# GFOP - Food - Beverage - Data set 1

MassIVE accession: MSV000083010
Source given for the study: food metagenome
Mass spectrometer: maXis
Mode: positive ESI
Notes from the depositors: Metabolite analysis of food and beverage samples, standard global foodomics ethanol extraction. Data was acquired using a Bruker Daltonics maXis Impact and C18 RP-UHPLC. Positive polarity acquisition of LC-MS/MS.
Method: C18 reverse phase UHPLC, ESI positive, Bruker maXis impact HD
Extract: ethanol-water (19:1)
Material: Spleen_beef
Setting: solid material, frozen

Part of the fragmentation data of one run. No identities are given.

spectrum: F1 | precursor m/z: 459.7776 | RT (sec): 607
m/z (Th) | RelativeIntensity
410.2197 | 5
381.0291 | 5
341.2066 | 12
339.2106 | 18
282.2783 | 10
281.0000 | 5
279.0027 | 5
265.2729 | 18
264.2708 | 100
252.2692 | 11
236.9902 | 11
218.9777 | 6
216.0518 | 5
214.0415 | 7
202.0385 | 5
200.9691 | 6
200.0196 | 4
176.9735 | 8
160.9766 | 7
127.0393 | 5
97.0299 | 8
85.0293 | 4

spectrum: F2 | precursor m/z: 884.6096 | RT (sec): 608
m/z (Th) | RelativeIntensity
884.6101 | 100
520.5093 | 1
264.2686 | 1
184.0746 | 2

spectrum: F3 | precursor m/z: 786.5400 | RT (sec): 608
m/z (Th) | RelativeIntensity
786.5409 | 59
625.5227 | 4
185.0773 | 6
184.0739 | 100

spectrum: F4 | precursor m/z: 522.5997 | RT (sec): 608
m/z (Th) | RelativeIntensity
522.5991 | 100
520.5804 | 5
381.3348 | 2
282.2768 | 2
270.3186 | 2
265.2705 | 4
264.2682 | 14
252.2690 | 2
184.0757 | 5

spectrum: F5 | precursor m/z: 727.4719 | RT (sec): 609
m/z (Th) | RelativeIntensity
727.4719 | 100
725.5400 | 4
724.5471 | 11
704.9709 | 3
704.4633 | 5
666.4780 | 4
665.4712 | 12
664.4768 | 6
603.5839 | 2
602.5926 | 5
591.3713 | 2
585.4892 | 3
542.4888 | 3
541.4748 | 15
540.4776 | 7
417.2407 | 2
337.2793 | 4
277.2197 | 2
184.0733 | 15
146.9822 | 3

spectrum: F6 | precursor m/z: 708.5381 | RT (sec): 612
m/z (Th) | RelativeIntensity
708.5406 | 100
705.4692 | 4
571.4677 | 3
387.2947 | 7
361.2709 | 3
322.2129 | 3
186.0793 | 3
185.0818 | 5
184.0740 | 38

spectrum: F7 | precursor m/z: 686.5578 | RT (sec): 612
m/z (Th) | RelativeIntensity
683.4387 | 7
669.5544 | 5
668.5516 | 9
508.5095 | 11
507.5066 | 6
506.4958 | 20
488.4825 | 8
476.4866 | 5
268.2641 | 13
264.2705 | 21
252.2654 | 5
251.2568 | 22
250.2533 | 100
238.2516 | 9
184.0727 | 50

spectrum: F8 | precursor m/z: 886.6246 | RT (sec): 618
m/z (Th) | RelativeIntensity
886.6256 | 100
884.6066 | 1
540.5412 | 1
184.0754 | 2

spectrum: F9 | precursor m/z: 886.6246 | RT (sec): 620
m/z (Th) | RelativeIntensity
886.6252 | 100
884.6331 | 2
664.4703 | 2
581.4921 | 2
546.5264 | 2
184.0733 | 11

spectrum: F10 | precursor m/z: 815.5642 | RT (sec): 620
m/z (Th) | RelativeIntensity
815.5618 | 100
674.5269 | 7
673.5221 | 21
387.2941 | 5
185.0759 | 6
184.0735 | 91

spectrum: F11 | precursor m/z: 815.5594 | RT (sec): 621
m/z (Th) | RelativeIntensity
815.5629 | 100
674.5228 | 8
673.5209 | 23
185.0780 | 5
184.0739 | 94

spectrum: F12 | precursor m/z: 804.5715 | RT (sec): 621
m/z (Th) | RelativeIntensity
795.5463 | 4
737.5005 | 5
679.4591 | 7
621.4179 | 7
563.3771 | 7
505.3321 | 10
447.2936 | 12
445.2825 | 5
389.2503 | 10
331.2112 | 5
283.9965 | 9
233.1741 | 4
186.1236 | 4
185.0754 | 7
184.0738 | 100
175.1346 | 9
157.1237 | 4
157.1044 | 5
117.0917 | 6

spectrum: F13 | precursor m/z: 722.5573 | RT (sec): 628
m/z (Th) | RelativeIntensity
722.5565 | 100
387.2893 | 1
184.0744 | 5

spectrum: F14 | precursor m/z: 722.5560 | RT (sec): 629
m/z (Th) | RelativeIntensity
722.5568 | 100
719.4830 | 1
676.4464 | 1
664.4702 | 1
540.4777 | 1
388.2967 | 1
387.2914 | 2
184.0739 | 8

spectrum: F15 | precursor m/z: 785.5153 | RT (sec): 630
m/z (Th) | RelativeIntensity
785.5152 | 68
743.4656 | 5
646.4905 | 4
645.4853 | 10
361.2767 | 6
184.0734 | 100
164.0083 | 7

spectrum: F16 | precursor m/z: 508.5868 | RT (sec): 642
m/z (Th) | RelativeIntensity
508.5831 | 100
505.3321 | 5
282.2777 | 3
264.2685 | 11

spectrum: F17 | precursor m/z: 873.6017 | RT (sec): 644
m/z (Th) | RelativeIntensity
873.6054 | 100
854.5881 | 1
795.5479 | 2
737.5105 | 2
736.5687 | 1
621.4169 | 1
599.5128 | 1
564.3886 | 1
563.3773 | 1
505.3368 | 2
447.2944 | 1
389.2479 | 1
313.1968 | 1
215.1603 | 1
186.1249 | 2
184.0759 | 3
157.1042 | 2
117.0903 | 1

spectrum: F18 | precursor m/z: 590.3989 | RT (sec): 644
m/z (Th) | RelativeIntensity
590.4002 | 100
588.5474 | 6
587.5496 | 10
587.5047 | 5
310.3110 | 4

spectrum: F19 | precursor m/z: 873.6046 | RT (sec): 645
m/z (Th) | RelativeIntensity
873.6052 | 100
853.5882 | 1
844.0674 | 1
843.5593 | 1
795.5398 | 1
737.5035 | 1
736.5701 | 1
679.4637 | 2
622.4171 | 1
621.4173 | 2
506.3343 | 1
505.3372 | 1
447.2962 | 1
389.2601 | 1
331.2126 | 1
244.1620 | 1
233.1769 | 1
186.1205 | 2
184.0720 | 1
175.1291 | 1
157.1199 | 1
117.0917 | 1

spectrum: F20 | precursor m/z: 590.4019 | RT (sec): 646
m/z (Th) | RelativeIntensity
590.4020 | 100
588.5543 | 3
587.5377 | 6
563.3765 | 2
310.3072 | 3

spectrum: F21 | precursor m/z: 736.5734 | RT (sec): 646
m/z (Th) | RelativeIntensity
736.5710 | 100
734.4962 | 2
600.5090 | 3
599.5057 | 16
597.4839 | 9
386.2760 | 2
385.2769 | 9
385.2453 | 3
313.2775 | 3
306.2761 | 2
184.0757 | 9
135.1151 | 2

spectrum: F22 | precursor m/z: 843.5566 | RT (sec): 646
m/z (Th) | RelativeIntensity
843.5566 | 100
841.5871 | 2
841.0833 | 1
823.5395 | 1
821.5663 | 1
821.0610 | 1
820.5510 | 1
765.5025 | 2
708.4637 | 1
707.4517 | 2
649.4156 | 2
591.3711 | 2
534.3371 | 1
533.3333 | 2
475.2914 | 3
418.2479 | 1
417.2468 | 3
229.1411 | 1
203.1311 | 1
200.1200 | 2
184.0748 | 6
157.1222 | 1

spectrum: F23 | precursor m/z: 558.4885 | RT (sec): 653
m/z (Th) | RelativeIntensity
558.4873 | 100
537.5046 | 3

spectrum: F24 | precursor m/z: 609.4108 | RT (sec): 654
m/z (Th) | RelativeIntensity
609.4151 | 100
607.5332 | 4
308.2948 | 6
282.2802 | 10

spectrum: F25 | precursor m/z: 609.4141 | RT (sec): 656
m/z (Th) | RelativeIntensity
609.4134 | 100
607.5760 | 2
607.5333 | 4
563.5540 | 2
563.3725 | 2
389.2541 | 3
327.3345 | 2
282.2761 | 2

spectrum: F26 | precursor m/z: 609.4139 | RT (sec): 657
m/z (Th) | RelativeIntensity
609.4148 | 100
607.4507 | 1
505.3424 | 2
467.3109 | 2
311.3180 | 2

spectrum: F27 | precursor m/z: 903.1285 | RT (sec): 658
m/z (Th) | RelativeIntensity
903.1270 | 100
901.6082 | 6
853.5991 | 1
795.5317 | 1
738.5090 | 2
737.5080 | 2
679.4641 | 2
601.5214 | 1
564.3854 | 1
563.3856 | 2
506.3457 | 1
447.2935 | 2
389.2623 | 1
273.1938 | 1
233.1758 | 1
186.1224 | 1
157.1226 | 1

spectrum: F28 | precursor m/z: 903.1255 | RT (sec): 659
m/z (Th) | RelativeIntensity
903.1270 | 100
901.6006 | 6
901.5367 | 1
795.5532 | 1
737.4766 | 1
680.4662 | 1
679.4761 | 1
622.4290 | 1
621.4174 | 2
564.3860 | 1
563.3753 | 2
505.3508 | 1
447.2933 | 2
389.2615 | 1
186.1220 | 1
175.1351 | 2
117.0923 | 1
99.0798 | 1

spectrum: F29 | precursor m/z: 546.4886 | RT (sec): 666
m/z (Th) | RelativeIntensity
546.4885 | 100
250.2534 | 8

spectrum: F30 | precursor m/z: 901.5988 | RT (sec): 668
m/z (Th) | RelativeIntensity
901.5984 | 100
899.6157 | 3
899.1194 | 2
881.5911 | 1
879.6002 | 1
879.0950 | 1
878.5972 | 1
823.5400 | 2
766.4925 | 1
765.5026 | 2
707.4536 | 3
649.4145 | 2
591.3752 | 2
533.3354 | 2
475.2881 | 2
417.2482 | 2
359.2024 | 1
341.1972 | 1
200.1204 | 1
157.1200 | 1
99.0820 | 1
87.0440 | 2

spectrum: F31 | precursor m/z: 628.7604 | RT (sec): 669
m/z (Th) | RelativeIntensity
628.7604 | 100
625.3959 | 2
625.2959 | 2
621.4221 | 2
505.3319 | 3
409.2623 | 2

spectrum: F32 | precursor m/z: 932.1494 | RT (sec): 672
m/z (Th) | RelativeIntensity
932.1482 | 100
930.6216 | 11
737.4991 | 1
679.4676 | 2
621.4213 | 1
563.3833 | 2
447.2967 | 2
215.1411 | 1
186.1241 | 1
87.0451 | 1

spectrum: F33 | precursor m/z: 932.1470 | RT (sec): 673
m/z (Th) | RelativeIntensity
932.1456 | 100
930.6180 | 16
930.5403 | 3
930.1562 | 1
796.5504 | 1
795.5459 | 2
766.4543 | 1
737.5030 | 1
679.4492 | 2
621.4133 | 1
563.3796 | 1
447.2898 | 2
186.1300 | 2
177.1175 | 1
157.1045 | 1

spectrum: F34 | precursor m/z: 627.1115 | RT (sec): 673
m/z (Th) | RelativeIntensity
625.4006 | 26
625.3049 | 22
625.0411 | 12
624.3815 | 57
624.0353 | 100
623.3840 | 29
623.0353 | 12
621.4217 | 15
505.3358 | 22
467.3135 | 20
447.2919 | 22
409.2726 | 15
389.2490 | 14
175.1339 | 13
157.1056 | 14

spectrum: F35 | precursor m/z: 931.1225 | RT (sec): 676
m/z (Th) | RelativeIntensity
931.1210 | 100
929.1545 | 1
928.6481 | 1
928.1293 | 2
907.6339 | 1
881.5745 | 1
853.5854 | 1
845.5657 | 1
823.5401 | 1
766.4846 | 1
765.5032 | 2
707.4594 | 2
650.4153 | 1
649.4219 | 1
592.3851 | 1
591.3785 | 2
534.3393 | 2
475.2883 | 2
417.2445 | 2
117.0916 | 1
99.0784 | 1
81.0324 | 1

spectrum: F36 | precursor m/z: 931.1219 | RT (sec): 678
m/z (Th) | RelativeIntensity
931.1198 | 100
929.1378 | 1
928.6377 | 2
928.1490 | 1
881.5933 | 1
823.5410 | 1
766.4966 | 1
765.5038 | 2
708.4651 | 1
707.4565 | 2
649.4096 | 2
591.3684 | 2
534.3367 | 1
476.2899 | 1
475.2837 | 1
418.2480 | 1
417.2469 | 1
341.1963 | 1
229.1408 | 1
157.1222 | 1
115.0726 | 1

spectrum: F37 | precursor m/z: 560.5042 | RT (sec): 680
m/z (Th) | RelativeIntensity
560.5046 | 100
515.3110 | 3

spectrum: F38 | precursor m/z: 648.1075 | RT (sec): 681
m/z (Th) | RelativeIntensity
648.1088 | 100
560.4988 | 6
380.2481 | 3

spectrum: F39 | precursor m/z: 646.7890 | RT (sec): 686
m/z (Th) | RelativeIntensity
633.0952 | 47
632.4254 | 38
632.0881 | 42
622.4215 | 43
621.4192 | 57
586.5200 | 100
560.5087 | 45
467.8132 | 39
467.3132 | 51
447.2936 | 35
438.2851 | 50
417.2525 | 43
409.2669 | 70
390.2560 | 35
389.2483 | 45
380.2493 | 59
342.2212 | 33

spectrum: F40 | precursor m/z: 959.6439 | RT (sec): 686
m/z (Th) | RelativeIntensity
959.6398 | 100
679.4658 | 2
533.3257 | 3
505.3391 | 3
186.1192 | 3
175.1297 | 3

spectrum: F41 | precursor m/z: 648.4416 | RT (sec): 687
m/z (Th) | RelativeIntensity
648.4424 | 100
632.4230 | 2
632.0875 | 2
587.5252 | 1
586.5156 | 1
563.3805 | 1
505.3385 | 1
496.3306 | 1
481.3067 | 1
468.3209 | 1
467.8135 | 1
467.3133 | 1
452.2863 | 1
447.2913 | 1
438.2855 | 1
429.2834 | 1
409.2570 | 1
390.2507 | 1
389.2557 | 1
351.2301 | 1
257.1601 | 1
233.1770 | 1

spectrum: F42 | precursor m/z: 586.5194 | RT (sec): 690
m/z (Th) | RelativeIntensity
586.5188 | 100
586.3737 | 5
585.5298 | 5

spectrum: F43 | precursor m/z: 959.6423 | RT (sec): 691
m/z (Th) | RelativeIntensity
959.6402 | 100
957.1642 | 3
824.5479 | 2
823.5240 | 3
707.4651 | 2
649.4088 | 3
591.3668 | 2
533.3361 | 2
475.2927 | 2

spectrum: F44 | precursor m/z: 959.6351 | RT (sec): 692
m/z (Th) | RelativeIntensity
959.6404 | 100
957.6602 | 2
957.1559 | 3
766.5132 | 3
649.4194 | 2
229.1369 | 2
157.1214 | 2
157.1031 | 2
87.0459 | 3

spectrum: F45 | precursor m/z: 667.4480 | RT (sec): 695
m/z (Th) | RelativeIntensity
667.4537 | 100
651.4258 | 5

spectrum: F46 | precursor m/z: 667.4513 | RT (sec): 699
m/z (Th) | RelativeIntensity
667.4526 | 100
652.4393 | 2
652.1015 | 4
651.4318 | 2
563.3609 | 2
438.8019 | 2
389.2495 | 2

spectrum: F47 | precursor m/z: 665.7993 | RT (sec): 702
m/z (Th) | RelativeIntensity
662.4147 | 24
652.1087 | 32
651.7685 | 73
651.4419 | 100
649.4177 | 28
563.3762 | 24
505.3323 | 36
496.3318 | 25
481.3023 | 43
475.2936 | 23
467.3113 | 56
452.2883 | 27
447.2937 | 38
423.2666 | 27
417.2501 | 27
409.2725 | 30
389.2520 | 40
380.2452 | 38
371.2444 | 27
117.0909 | 39

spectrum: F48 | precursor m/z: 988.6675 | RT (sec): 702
m/z (Th) | RelativeIntensity
988.6609 | 100
986.6798 | 4
986.1913 | 2
707.4525 | 2
533.3359 | 4

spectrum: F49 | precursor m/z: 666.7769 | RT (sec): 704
m/z (Th) | RelativeIntensity
666.7719 | 100
664.4877 | 2
663.4656 | 2
652.1134 | 3
651.7663 | 4
651.4391 | 7
649.4073 | 2
622.4185 | 2
621.4108 | 3
505.3387 | 3
481.3051 | 2
475.2915 | 2
467.3062 | 3
452.2845 | 2
447.2964 | 4
438.7836 | 3
438.2853 | 3
429.2939 | 2
409.7693 | 2
389.2539 | 3
380.2419 | 2
351.2281 | 4

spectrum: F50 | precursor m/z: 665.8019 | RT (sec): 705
m/z (Th) | RelativeIntensity
664.0957 | 37
663.4476 | 44
652.1152 | 63
651.7816 | 100
651.4409 | 87
621.4218 | 59
563.3779 | 71
525.3542 | 59
505.3377 | 63
496.3347 | 57
447.2894 | 69
429.2855 | 42
409.2750 | 49
400.2641 | 43
380.2501 | 54
371.2374 | 37
342.2216 | 45
175.1311 | 55

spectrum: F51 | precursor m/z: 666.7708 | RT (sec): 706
m/z (Th) | RelativeIntensity
666.7722 | 100
664.5692 | 4
663.5240 | 3
652.4451 | 3
651.7780 | 8
651.4379 | 5
646.4210 | 3
621.4202 | 3
600.5096 | 5
563.3744 | 4
525.3568 | 3
505.3354 | 5
496.3280 | 4
467.8151 | 3
467.3081 | 4
447.2997 | 4
409.2748 | 4
389.2555 | 7
322.2103 | 3
215.1433 | 3

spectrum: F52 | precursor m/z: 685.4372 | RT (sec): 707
m/z (Th) | RelativeIntensity
685.4391 | 100
683.4314 | 2
683.3779 | 1
667.7927 | 1
184.0743 | 3

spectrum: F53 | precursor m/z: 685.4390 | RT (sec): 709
m/z (Th) | RelativeIntensity
685.4389 | 100
184.0751 | 1

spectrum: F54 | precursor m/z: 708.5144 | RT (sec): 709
m/z (Th) | RelativeIntensity
708.5176 | 9
705.8008 | 8
665.4641 | 11
664.4590 | 44
663.4577 | 88
609.4018 | 7
608.3995 | 30
607.3942 | 100
553.3409 | 7
552.3339 | 25
551.3322 | 91
528.4802 | 8
496.2737 | 16
495.2689 | 53
439.2050 | 9
361.2776 | 7

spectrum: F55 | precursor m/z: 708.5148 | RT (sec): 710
m/z (Th) | RelativeIntensity
708.5109 | 14
705.8013 | 8
665.4638 | 7
664.4621 | 33
663.4573 | 76
652.4686 | 6
609.3985 | 7
608.3985 | 41
607.3940 | 100
553.3362 | 6
552.3363 | 31
551.3309 | 88
528.4827 | 6
496.2729 | 28
495.2685 | 68
440.2029 | 4
439.2057 | 13

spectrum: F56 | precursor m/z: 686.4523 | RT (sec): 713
m/z (Th) | RelativeIntensity
686.4509 | 100
684.5874 | 1
684.4440 | 2
683.4369 | 3
671.4625 | 2
671.1138 | 4
670.7876 | 4
649.4246 | 1
591.3734 | 2
475.2941 | 1
184.0729 | 19

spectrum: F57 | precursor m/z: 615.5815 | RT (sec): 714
m/z (Th) | RelativeIntensity
615.5829 | 100
612.3905 | 2

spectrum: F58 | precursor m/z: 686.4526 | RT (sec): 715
m/z (Th) | RelativeIntensity
686.4525 | 100
684.4536 | 4
683.4367 | 3
683.3818 | 2
671.7892 | 2
671.4529 | 4
671.1215 | 6
670.7870 | 5
481.3129 | 2
475.2942 | 2
423.2629 | 2
394.2362 | 1
184.0733 | 17

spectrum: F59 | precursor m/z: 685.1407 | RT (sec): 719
m/z (Th) | RelativeIntensity
683.4426 | 68
683.3824 | 35
671.4438 | 52
671.1108 | 77
670.7791 | 49
621.4131 | 29
616.5081 | 38
615.5013 | 77
563.3759 | 26
559.5234 | 29
539.3463 | 25
533.3287 | 29
505.3247 | 24
447.2891 | 31
438.7858 | 32
423.2651 | 24
417.2460 | 35
184.0730 | 100

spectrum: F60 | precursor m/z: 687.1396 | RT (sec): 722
m/z (Th) | RelativeIntensity
687.1375 | 100
685.4356 | 7
684.4530 | 1
679.4706 | 1
671.4509 | 1
671.1245 | 1
670.7912 | 1
621.4277 | 1
616.4966 | 1
563.3868 | 1
496.3286 | 1
467.3120 | 1
447.2894 | 1
438.2878 | 1
429.2839 | 1
409.2679 | 1
389.2559 | 1
380.2496 | 1
371.2429 | 1
184.0741 | 7
125.0012 | 1
115.0765 | 1

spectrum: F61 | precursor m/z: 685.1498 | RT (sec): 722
m/z (Th) | RelativeIntensity
683.4224 | 39
679.4661 | 26
671.4521 | 28
671.0890 | 25
616.5187 | 21
615.5031 | 67
525.3514 | 21
481.3109 | 23
467.3065 | 29
438.7907 | 33
438.2921 | 37
409.2683 | 21
380.2496 | 28
184.0708 | 100
157.1025 | 22
90.9787 | 30

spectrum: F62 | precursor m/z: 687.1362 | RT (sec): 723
m/z (Th) | RelativeIntensity
687.1378 | 100
685.4382 | 8
684.4548 | 1
680.4730 | 1
679.4489 | 1
671.1248 | 2
670.7638 | 1
621.4200 | 1
616.4881 | 1
525.3471 | 1
505.3413 | 1
496.8467 | 1
467.3112 | 1
447.2980 | 1
409.7632 | 1
389.2546 | 1
380.2459 | 1
186.1239 | 1
184.0762 | 8
117.0888 | 1

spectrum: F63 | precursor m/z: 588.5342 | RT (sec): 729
m/z (Th) | RelativeIntensity
588.5359 | 100
587.5493 | 14
